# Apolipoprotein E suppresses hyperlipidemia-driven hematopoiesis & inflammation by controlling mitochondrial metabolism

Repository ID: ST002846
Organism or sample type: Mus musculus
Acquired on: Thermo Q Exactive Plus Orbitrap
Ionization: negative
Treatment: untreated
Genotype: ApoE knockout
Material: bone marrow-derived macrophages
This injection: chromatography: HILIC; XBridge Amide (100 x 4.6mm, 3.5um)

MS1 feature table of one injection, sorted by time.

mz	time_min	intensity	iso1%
198.075	8.54	6.1e5	9
214.049	8.54	4.3e5	-
138.988	8.54	3.7e5	-
212.060	8.54	2.9e5	-
133.052	8.54	2.6e5	-
211.028	8.54	1.8e5	-
197.013	8.54	1.4e5	-
274.061	8.54	1.1e5	-
146.082	8.54	9.1e4	-
125.001	8.54	8.7e4	-
149.995	8.54	8.2e4	-
115.814	8.54	6.5e4	-
273.171	8.54	5.0e4	-
192.002	8.54	4.6e4	-
181.014	8.54	4.3e4	-
273.098	8.54	4.1e4	-
123.902	8.56	5.1e5	-
116.068	8.56	2.7e5	-
217.072	8.56	2.5e5	-
116.076	8.56	2.5e5	-
136.991	8.56	2.1e5	-
229.108	8.56	1.9e5	-
141.013	8.56	1.7e5	-
245.139	8.56	1.2e5	-
116.105	8.56	1.1e5	-
215.056	8.56	1.1e5	-
116.117	8.56	7.8e4	-
179.997	8.56	7.4e4	-
116.330	8.56	7.2e4	-
254.106	8.56	6.8e4	-
115.941	8.56	6.6e4	-
116.078	8.56	6.4e4	-
116.202	8.56	6.1e4	-
272.054	8.56	4.9e4	-
313.052	8.56	4.8e4	-
141.363	8.56	3.8e4	-
101.061	8.59	4.0e5	-
286.912	8.59	3.0e5	-
127.040	8.59	2.2e5	-
125.900	8.59	1.9e5	-
94.981	8.59	1.4e5	-
245.043	8.65	5.9e5	10
250.982	8.65	5.8e5	-
288.909	8.65	1.5e5	-
263.097	8.65	1.2e5	-
232.925	8.65	1.2e5	-
268.901	8.65	1.1e5	-
209.049	8.65	6.5e4	-
174.077	8.65	5.9e4	-
173.958	8.65	4.1e4	-
124.002	8.68	7.8e5	-
88.004	8.68	5.7e5	-
181.966	8.68	3.6e5	-
172.958	8.68	3.5e5	-
125.900	8.68	1.3e5	-
227.059	8.68	1.3e5	-
183.963	8.68	1.2e5	-
190.015	8.68	1.1e5	-
275.054	8.68	8.6e4	-
167.878	8.68	7.8e4	-
237.077	8.68	7.5e4	-
169.877	8.68	7.4e4	-
328.117	8.68	7.3e4	-
166.029	8.68	7.3e4	-
220.996	8.68	5.7e4	-
300.968	8.68	5.2e4	-
141.078	8.68	4.4e4	-
304.071	8.71	7.5e5	8
271.004	8.71	7.1e5	-
297.973	8.71	5.0e5	-
292.140	8.71	3.6e5	16
340.020	8.71	2.7e5	-
193.051	8.71	2.6e5	-
149.061	8.71	2.5e5	-
128.029	8.71	2.4e5	-
202.026	8.71	1.4e5	-
326.110	8.71	1.3e5	-
299.969	8.71	9.4e4	-
104.035	8.71	7.1e4	-
191.092	8.71	6.4e4	-
74.025	8.73	4.3e5	-
124.000	8.73	4.1e5	-
123.991	8.73	3.8e5	-
124.292	8.73	3.4e5	-
257.078	8.73	3.3e5	-
191.056	8.73	3.0e5	-
251.018	8.73	3.0e5	-
221.082	8.73	2.8e5	-
334.082	8.73	2.6e5	-
281.997	8.73	1.8e5	-
124.018	8.73	1.6e5	-
123.996	8.73	1.5e5	-
124.020	8.73	1.3e5	-
382.067	8.73	1.3e5	-
123.367	8.73	1.1e5	-
368.982	8.73	1.0e5	-
235.974	8.73	1.0e5	-
368.042	8.73	9.9e4	-
330.068	8.73	9.8e4	-
266.019	8.73	9.7e4	-
